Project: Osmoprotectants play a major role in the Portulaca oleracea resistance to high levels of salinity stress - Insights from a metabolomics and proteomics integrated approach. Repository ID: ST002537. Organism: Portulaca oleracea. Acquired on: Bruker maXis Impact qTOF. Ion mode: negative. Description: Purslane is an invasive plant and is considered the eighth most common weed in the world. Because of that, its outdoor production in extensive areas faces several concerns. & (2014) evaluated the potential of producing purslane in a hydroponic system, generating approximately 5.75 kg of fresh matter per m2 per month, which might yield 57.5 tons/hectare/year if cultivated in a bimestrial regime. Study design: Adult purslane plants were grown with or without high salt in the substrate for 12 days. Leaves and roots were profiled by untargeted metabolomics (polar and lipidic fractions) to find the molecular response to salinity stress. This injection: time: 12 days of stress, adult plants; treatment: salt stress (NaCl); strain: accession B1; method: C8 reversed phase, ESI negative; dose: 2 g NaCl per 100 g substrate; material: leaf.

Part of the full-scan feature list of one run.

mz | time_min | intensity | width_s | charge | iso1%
966.0 | 0.08 | 3.5e5 | 2 | - | -
1633.9 | 0.08 | 2.7e5 | 3 | 1 | 24
602.0 | 0.09 | 1.3e6 | 2 | 1 | 23
1034.0 | 0.09 | 1.2e6 | 2 | 1 | 14
1336.0 | 0.09 | 2.2e4 | 2 | - | -
1305.9 | 0.09 | 1.3e4 | 2 | - | -
1555.9 | 0.09 | 5.1e3 | 2 | - | -
1334.0 | 0.09 | 1.0e6 | 2 | - | -
302.0 | 0.09 | 1.9e5 | 2 | 1 | 4
1034.7 | 0.09 | 3.6e3 | 3 | - | -
1056.0 | 0.09 | 2.9e3 | 2 | - | -
408.0 | 0.09 | 1.3e3 | 2 | - | -
520.9 | 0.10 | 1.1e4 | 3 | - | -
384.9 | 0.10 | 7.6e3 | 4 | - | -
656.9 | 0.10 | 3.4e3 | 4 | - | -
966.0 | 0.11 | 3.5e5 | 2 | 1 | 15
1566.0 | 0.11 | 1.3e5 | 2 | 1 | 24
617.0 | 0.11 | 1.1e5 | 2 | 1 | 4
1267.0 | 0.11 | 4.8e4 | 2 | - | -
666.0 | 0.11 | 3.0e4 | 2 | 1 | 8
734.0 | 0.11 | 2.7e4 | 3 | 1 | 8
556.0 | 0.11 | 2.2e4 | 2 | - | -
792.9 | 0.11 | 1.8e3 | 3 | - | -
316.0 | 0.12 | 7.8e4 | 2 | 1 | 5
586.0 | 0.12 | 2.9e3 | 4 | - | -
966.0 | 0.19 | 3.6e3 | 9 | - | -
315.1 | 0.93 | 3.4e3 | 3 | - | -
319.0 | 0.97 | 1.4e3 | 2 | - | -
287.0 | 0.98 | 1.1e3 | 2 | - | -
338.2 | 1.01 | 1.1e3 | 2 | - | -
966.0 | 1.01 | 1.0e3 | 9 | - | -
311.2 | 1.13 | 1.6e3 | 3 | - | -
325.2 | 1.16 | 1.6e3 | 3 | - | -
316.9 | 1.68 | 1.0e3 | 42 | - | -
966.0 | 1.80 | 9.0e2 | 4 | - | -
815.5 | 2.02 | 1.3e3 | 4 | - | -
982.6 | 2.06 | 6.8e3 | 3 | - | -
981.6 | 2.07 | 1.2e4 | 5 | 1 | 56
1049.6 | 2.08 | 4.5e3 | 5 | 1 | 60
983.6 | 2.33 | 1.7e3 | 5 | - | -
820.5 | 2.47 | 1.1e4 | 3 | - | -
793.5 | 2.49 | 1.8e3 | 6 | - | -
889.5 | 2.49 | 1.3e3 | 7 | - | -
819.5 | 2.51 | 2.7e4 | 6 | 1 | 52
887.5 | 2.52 | 1.1e4 | 7 | 1 | 51
719.5 | 2.55 | 1.7e3 | 6 | - | -
736.5 | 2.69 | 1.0e3 | 5 | - | -
721.5 | 2.77 | 3.0e3 | 7 | - | -
824.5 | 2.77 | 1.1e3 | 3 | - | -
889.5 | 2.82 | 3.4e3 | 7 | - | -
890.5 | 2.85 | 1.6e3 | 6 | - | -
821.5 | 2.87 | 6.2e3 | 7 | 1 | 52
689.4 | 2.92 | 2.0e3 | 9 | - | -
621.4 | 2.94 | 7.5e3 | 7 | 1 | 41
712.5 | 3.06 | 1.0e3 | 3 | - | -
800.5 | 3.09 | 1.1e3 | 7 | - | -
738.5 | 3.11 | 1.4e3 | 6 | - | -
826.6 | 3.19 | 1.4e3 | 7 | - | -
823.6 | 3.27 | 2.5e3 | 6 | 1 | 41
891.5 | 3.31 | 1.4e3 | 8 | - | -
316.9 | 3.37 | 1.0e3 | 7 | - | -
714.5 | 3.49 | 2.4e3 | 8 | 1 | 44
802.6 | 3.56 | 1.4e3 | 8 | - | -
951.5 | 3.81 | 8.9e3 | 5 | - | -
1019.5 | 3.85 | 2.5e3 | 8 | 1 | 82
951.5 | 3.86 | 1.1e4 | 4 | 1 | 59
953.5 | 3.88 | 3.3e3 | 9 | 1 | 41
316.9 | 3.97 | 9.6e2 | 10 | - | -
860.6 | 4.09 | 1.9e3 | 9 | - | -
804.6 | 4.19 | 1.1e3 | 8 | - | -
316.9 | 4.76 | 1.2e3 | 51 | - | -
806.6 | 5.03 | 1.5e3 | 11 | - | -
889.7 | 5.09 | 1.8e3 | 11 | - | -
956.7 | 5.10 | 1.4e3 | 10 | - | -
888.7 | 5.12 | 3.3e3 | 11 | - | -
316.9 | 5.66 | 1.5e3 | 39 | - | -
1006.5 | 5.79 | 1.3e3 | 11 | - | -
1005.5 | 5.85 | 1.7e3 | 10 | - | -
937.5 | 5.89 | 5.1e3 | 10 | 1 | 74
748.6 | 16.05 | 1.7e3 | 14 | 1 | 52
